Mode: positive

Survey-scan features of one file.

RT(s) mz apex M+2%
78 490.171 2.6e1 -
78 514.124 7.8e1 -
79 460.200 8.3e1 -
79 152.056 8.0e1 -
80 189.039 3.6e1 -
80 695.127 3.3e1 -
80 203.052 2.4e1 -
80 136.061 7.2e1 -
80 112.047 3.3e1 -
80 175.114 2.2e1 -
81 124.040 5.0e1 -
81 186.013 2.2e1 -
81 451.036 2.9e1 -
81 383.080 2.8e1 -
81 230.987 2.2e1 -
82 215.013 2.3e1 -
83 129.018 4.5e1 -
86 247.042 3.5e1 -
86 104.053 4.3e1 -
87 348.063 6.5e1 -
87 134.042 2.0e1 -
88 263.014 2.6e1 -
88 382.077 2.0e1 -
88 364.052 2.0e1 -
89 664.113 6.3e1 -
89 428.029 2.4e1 -
89 143.034 4.3e1 -
89 123.054 2.3e1 -
89 542.061 2.1e1 -
90 449.970 7.1e1 -
90 113.026 5.2e1 -
90 125.022 4.5e1 -
90 141.018 4.3e1 -
90 462.979 3.7e1 -
90 405.983 3.2e1 -
90 461.968 2.2e1 -
90 247.128 5.0e1 -
90 588.051 2.6e1 -
91 439.991 4.5e1 -
91 588.061 2.7e1 -
91 111.008 7.0e1 -
91 440.981 6.3e1 -
91 230.988 6.2e1 -
91 407.030 4.9e1 -
91 147.028 3.6e1 -
91 175.022 3.3e1 -
91 187.106 3.2e1 -
92 157.013 6.1e1 -
92 189.122 4.8e1 -
92 409.015 3.6e1 -
92 674.189 5.9e1 -
93 568.133 4.7e1 -
93 248.028 3.7e1 -
93 187.111 2.6e1 -
93 771.141 2.6e1 -
93 328.570 2.6e1 -
93 229.151 7.4e1 -
95 175.114 3.0e1 -
97 256.128 3.0e1 -
97 346.116 2.2e1 -
98 228.968 4.2e1 -
99 228.964 4.4e1 -
100 182.078 3.4e1 -
100 275.989 2.8e1 -
100 322.080 3.1e1 -
102 141.958 3.4e1 -
103 337.089 2.3e1 -
105 130.968 2.6e1 -
107 348.062 3.6e1 -
107 158.962 3.6e1 -
108 141.960 4.5e1 -
108 104.107 3.0e1 -
108 128.951 2.5e1 -
109 185.008 2.3e1 -
109 538.122 5.1e1 -
109 190.070 3.7e1 -
109 148.058 3.5e1 -
109 697.073 2.9e1 -
109 172.062 2.5e1 -
110 385.083 8.4e1 -
110 261.072 5.5e1 -
110 330.060 5.2e1 -
110 313.569 3.0e1 -
110 515.120 3.0e1 -
110 330.056 4.3e1 -
111 333.138 5.3e1 -
113 275.018 2.3e1 -
113 123.043 9.1e1 -
113 166.058 6.3e1 -
113 524.197 5.3e1 -
113 119.047 4.7e1 -
113 666.067 4.4e1 -
113 113.965 3.0e1 -
114 484.106 8.8e1 -
114 269.158 7.1e1 -
114 355.073 4.5e1 -
114 148.054 2.7e1 -
114 298.563 2.4e1 -
114 275.561 2.3e1 -
114 241.154 8.6e1 -
114 346.055 6.9e1 -
114 259.039 5.5e1 -
114 219.135 4.2e1 -
114 290.973 2.9e1 -
115 205.034 2.1e1 -
115 241.151 8.4e1 -
115 260.162 5.9e1 -
115 170.043 5.3e1 -
115 247.129 4.1e1 -
116 189.122 3.7e1 -
116 142.049 2.5e1 -
116 169.012 4.5e1 -
118 133.105 4.4e1 -
118 252.066 3.0e1 -
118 462.251 3.8e1 -
119 241.156 7.8e1 -
120 247.132 6.0e1 -
120 219.132 5.6e1 -
121 130.968 2.5e1 -
122 233.147 6.0e1 -
122 258.145 4.9e1 -
123 133.104 7.5e1 -
123 288.201 3.2e1 -
123 193.128 2.3e1 -
123 116.070 5.8e1 -
123 284.096 5.4e1 -
123 258.141 4.6e1 -
123 288.194 3.1e1 -
123 385.261 2.5e1 -
125 130.966 2.6e1 -
126 239.103 3.8e1 -
126 128.949 2.9e1 -
126 261.143 6.3e1 -
129 275.110 2.5e1 -
129 375.187 2.1e1 -
130 478.108 3.1e1 -
131 366.130 3.0e1 -
132 128.953 3.5e1 -
132 568.140 9.2e1 -
132 141.959 4.7e1 -
132 203.080 3.5e1 -
132 186.961 2.1e1 -
134 269.111 4.8e1 -
134 113.963 4.2e1 -
136 275.107 4.8e1 -
136 177.102 2.9e1 -
136 351.100 3.8e1 -
136 206.102 2.8e1 -
137 296.120 4.9e1 -
138 181.062 4.1e1 -
139 539.128 2.4e1 -
140 189.122 7.0e1 -
140 310.164 2.6e1 -
140 308.114 2.2e1 -
141 186.958 2.3e1 -
141 128.951 3.2e1 -
141 286.143 3.0e1 -
143 297.104 2.0e1 -
143 215.137 3.2e1 -
143 314.177 3.1e1 -
145 328.193 4.5e1 -
146 321.093 4.4e1 -
146 535.126 2.2e1 -
148 138.053 3.6e1 -
148 169.046 2.7e1 -
148 247.128 8.9e1 -
149 158.961 6.9e1 -
149 215.141 2.6e1 -
150 443.152 3.1e1 -
150 288.195 2.3e1 -
151 116.070 7.0e1 -
152 219.966 2.5e1 -
152 215.136 2.1e1 -
153 149.060 4.6e1 -
153 131.048 7.8e1 -
154 338.100 8.1e1 -
154 452.165 5.6e1 -
154 103.052 4.7e1 -
154 107.048 2.2e1 -
154 565.147 5.8e1 -
154 188.039 4.2e1 -
155 565.154 6.1e1 -
155 141.958 3.3e1 -
156 344.082 7.5e1 -
156 195.118 2.5e1 -
156 745.367 4.3e1 -
156 128.953 3.1e1 -
157 206.044 3.9e1 -
157 436.157 2.3e1 -
157 215.141 2.1e1 -
158 252.070 4.7e1 -
159 369.995 6.2e1 -
159 155.032 4.0e1 -
159 261.041 5.5e1 -
159 137.025 2.4e1 -
160 217.103 5.7e1 -
160 355.097 2.9e1 -
161 433.189 4.6e1 -
162 202.105 4.5e1 -
163 202.111 3.8e1 -
164 201.120 3.0e1 -
164 171.025 2.0e1 -
165 279.135 6.3e1 -
166 516.227 3.2e1 -
166 158.079 2.3e1 -
166 330.999 2.0e1 -
167 308.090 7.2e1 -
167 113.965 4.5e1 -
167 246.140 3.9e1 -
167 158.084 2.9e1 -
167 243.132 4.5e1 -
167 143.121 2.1e1 -
168 260.160 6.6e1 -
168 186.960 2.6e1 -
169 141.960 2.6e1 -
170 346.196 3.7e1 -
171 248.147 9.0e1 -
172 159.030 4.6e1 -
173 189.122 5.4e1 -
175 360.212 4.3e1 -
176 476.179 6.2e1 -
176 247.124 3.3e1 -
176 350.062 8.0e1 -
176 243.133 8.0e1 -
176 335.105 5.9e1 -
176 135.102 4.8e1 -
176 614.211 3.4e1 -
177 342.211 7.6e1 -
177 302.204 2.0e1 -
178 229.154 5.0e1 -
178 332.215 3.2e1 -
178 518.235 2.6e1 -
182 261.133 3.4e1 -
182 298.095 8.7e1 -
183 373.241 2.7e1 -
184 206.046 4.4e1 -
184 141.958 3.9e1 -
185 916.207 2.0e1 -
186 253.116 7.7e1 -
186 259.039 2.3e1 -
186 295.167 2.2e1 -
187 757.170 5.1e1 -
187 379.130 3.3e1 -
187 157.082 2.0e1 -
188 141.958 3.4e1 -
189 700.148 7.8e1 -
191 223.107 3.9e1 -
192 206.098 7.1e1 -
192 146.058 6.6e1 -
192 263.141 5.6e1 -
192 192.066 2.6e1 -
192 130.967 4.5e1 -
192 321.155 3.1e1 -
192 209.093 2.5e1 -
193 483.043 8.6e1 -
193 830.120 4.4e1 -
193 831.120 3.8e1 -
194 249.075 7.4e1 -
194 165.054 4.1e1 -
194 267.129 8.3e1 -
194 158.081 2.7e1 -
194 442.023 2.7e1 -
194 625.231 2.7e1 -
195 302.121 5.0e1 -
195 295.157 3.4e1 -
195 166.085 2.5e1 -
196 128.951 3.7e1 -
197 743.196 5.0e1 -
197 727.206 5.0e1 -
198 186.959 2.7e1 -
198 186.954 2.1e1 -
199 441.096 8.0e1 -
199 277.116 4.9e1 -
199 383.091 4.5e1 -
200 700.156 2.3e1 -
200 261.140 4.5e1 -
201 781.425 4.5e1 -
201 573.248 6.9e1 -
201 227.164 4.5e1 -
201 730.159 3.7e1 -
202 405.214 2.0e1 -
202 145.082 2.4e1 -
203 524.730 8.3e1 -
203 347.131 5.9e1 -
203 469.123 4.7e1 -
204 551.914 3.5e1 -
205 599.158 4.9e1 -
205 111.019 2.5e1 -
205 341.136 2.9e1 -
205 111.018 2.3e1 -
206 128.952 4.8e1 -
206 395.131 3.2e1 -
207 259.108 2.9e1 -
208 787.219 5.9e1 -
208 727.207 3.0e1 -
209 316.213 4.8e1 -
209 141.959 3.9e1 -
209 463.158 2.4e1 -
211 391.191 3.3e1 -
211 130.966 4.3e1 -
212 158.960 7.9e1 -
212 259.106 2.9e1 -
213 457.109 7.4e1 -
213 334.032 5.9e1 -
213 595.301 3.6e1 -
214 117.091 5.0e1 -
214 127.073 4.8e1 -
214 279.137 3.9e1 -
214 163.095 3.8e1 -
214 743.203 3.4e1 -
214 127.077 3.4e1 -
215 377.174 4.4e1 -
215 295.125 5.4e1 -
216 608.097 5.9e1 -
216 1184.274 3.2e1 -
217 1214.188 5.4e1 -
217 597.136 4.9e1 -
217 579.126 8.2e1 -
217 611.115 3.5e1 -
218 501.123 5.3e1 -
218 130.158 3.1e1 -
219 391.097 5.7e1 -
220 727.200 8.7e1 -
220 295.163 5.8e1 -
220 468.032 2.6e1 -
220 565.164 2.5e1 -
220 444.210 7.8e1 -
220 113.964 5.3e1 -
220 368.108 3.3e1 -
220 845.192 3.1e1 -
221 727.209 6.5e1 -
222 621.208 6.6e1 -
222 616.261 4.9e1 -
222 263.136 4.5e1 -
222 147.046 2.9e1 -
222 209.115 2.0e1 -
223 603.117 2.4e1 -
223 744.188 2.8e1 -
224 743.198 8.0e1 -
224 366.134 2.1e1 -
225 727.197 5.1e1 -
225 141.957 3.0e1 -
226 391.196 2.2e1 -
227 743.188 4.2e1 -
227 724.047 2.5e1 -
228 607.598 7.2e1 -
228 1774.446 2.2e1 -
228 445.158 7.0e1 -
228 1763.427 2.9e1 -
228 1164.272 2.6e1 -
228 1739.384 2.1e1 -
229 597.139 7.7e1 -
229 1794.342 4.1e1 -
229 1217.197 3.6e1 -
229 608.093 7.8e1 -
229 1184.265 5.7e1 -
229 681.068 4.7e1 -
229 318.033 2.4e1 -
230 675.097 2.3e1 -
230 680.063 5.9e1 -
230 393.201 2.6e1 -
231 634.057 5.8e1 -
231 584.826 5.6e1 -
231 1216.195 5.0e1 -
231 1217.226 4.1e1 -
231 605.123 2.3e1 -
231 585.790 2.0e1 -
231 634.050 7.7e1 -
232 1163.283 6.5e1 -
232 128.954 2.2e1 -
232 1725.434 5.7e1 -
232 600.104 3.9e1 -
232 629.132 2.7e1 -
232 601.105 2.5e1 -
233 422.160 9.1e1 -
233 593.123 2.1e1 -
233 1129.294 8.2e1 -
233 592.101 3.4e1 -
234 1151.271 5.8e1 -
234 723.092 6.4e1 -
234 215.073 3.9e1 -
235 442.127 3.4e1 -
235 169.046 2.8e1 -
235 411.196 5.5e1 -
236 665.075 8.8e1 -
236 667.079 3.6e1 -
236 609.135 5.9e1 -
236 401.154 2.0e1 -
237 349.141 2.3e1 -
237 644.288 2.1e1 -
237 787.198 5.2e1 -
237 186.953 2.1e1 -
238 332.216 4.1e1 -
238 436.170 3.4e1 -
238 461.162 2.9e1 -
238 325.133 6.4e1 -
238 640.761 3.7e1 -
238 641.280 2.9e1 -
239 567.161 8.8e1 -
239 291.172 6.5e1 -
